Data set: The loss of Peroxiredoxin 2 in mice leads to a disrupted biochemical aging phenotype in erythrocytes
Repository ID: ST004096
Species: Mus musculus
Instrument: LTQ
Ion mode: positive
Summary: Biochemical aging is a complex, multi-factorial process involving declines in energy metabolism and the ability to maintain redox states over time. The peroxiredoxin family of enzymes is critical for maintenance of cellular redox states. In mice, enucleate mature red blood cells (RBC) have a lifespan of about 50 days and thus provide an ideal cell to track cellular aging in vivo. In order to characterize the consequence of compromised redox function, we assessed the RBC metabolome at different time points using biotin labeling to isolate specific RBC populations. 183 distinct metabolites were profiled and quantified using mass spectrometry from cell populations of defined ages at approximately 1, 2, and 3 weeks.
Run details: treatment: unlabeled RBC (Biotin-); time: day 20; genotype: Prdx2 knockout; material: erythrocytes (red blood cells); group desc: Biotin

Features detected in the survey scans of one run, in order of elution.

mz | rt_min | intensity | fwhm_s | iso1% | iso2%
384.3 | 6.25 | 3.6e4 | 11 | - | -
764.3 | 6.25 | 3.5e4 | 4 | 70 | -
318.7 | 6.25 | 3.3e4 | 9 | - | -
520.2 | 6.25 | 3.1e4 | 3 | - | -
894.6 | 6.25 | 3.1e4 | 4 | - | -
377.3 | 6.25 | 3.0e4 | 8 | - | -
801.2 | 6.25 | 3.0e4 | 4 | - | -
273.2 | 6.25 | 2.9e4 | 2 | - | -
531.5 | 6.25 | 2.8e4 | 3 | - | -
283.4 | 6.25 | 2.6e4 | 3 | - | -
873.4 | 6.25 | 2.2e4 | 4 | - | -
532.4 | 6.25 | 1.9e4 | 3 | - | -
877.6 | 6.25 | 1.8e4 | 8 | - | -
630.0 | 6.25 | 1.8e4 | 2 | - | -
553.4 | 6.25 | 1.7e4 | 4 | - | -
698.6 | 6.25 | 1.6e4 | 3 | - | -
689.3 | 6.25 | 1.5e4 | 3 | - | -
551.7 | 6.25 | 1.4e4 | 2 | - | -
887.2 | 6.25 | 1.4e4 | 3 | - | -
732.0 | 6.25 | 1.4e4 | 3 | - | -
571.2 | 6.25 | 1.4e4 | 3 | - | -
537.1 | 6.25 | 1.2e4 | 2 | - | -
430.3 | 6.25 | 1.1e4 | 6 | - | -
710.1 | 6.25 | 8.2e3 | 4 | - | -
850.4 | 6.25 | 4.3e4 | 5 | - | -
503.3 | 6.25 | 4.2e4 | 7 | - | -
240.1 | 6.25 | 3.5e4 | 7 | - | -
519.2 | 6.25 | 3.4e4 | 5 | - | -
318.0 | 6.25 | 3.0e4 | 10 | - | -
447.3 | 6.25 | 2.5e4 | 6 | - | -
914.6 | 6.25 | 2.4e4 | 6 | - | -
552.6 | 6.25 | 2.4e4 | 5 | - | -
814.5 | 6.25 | 2.1e4 | 4 | - | -
463.9 | 6.25 | 2.1e4 | 6 | - | -
160.2 | 6.25 | 2.0e4 | 20 | - | -
518.1 | 6.25 | 1.8e4 | 4 | - | -
694.4 | 6.25 | 1.7e4 | 3 | - | -
388.2 | 6.25 | 1.5e4 | 9 | - | -
522.0 | 6.25 | 1.5e4 | 5 | - | -
659.2 | 6.25 | 1.4e4 | 3 | - | -
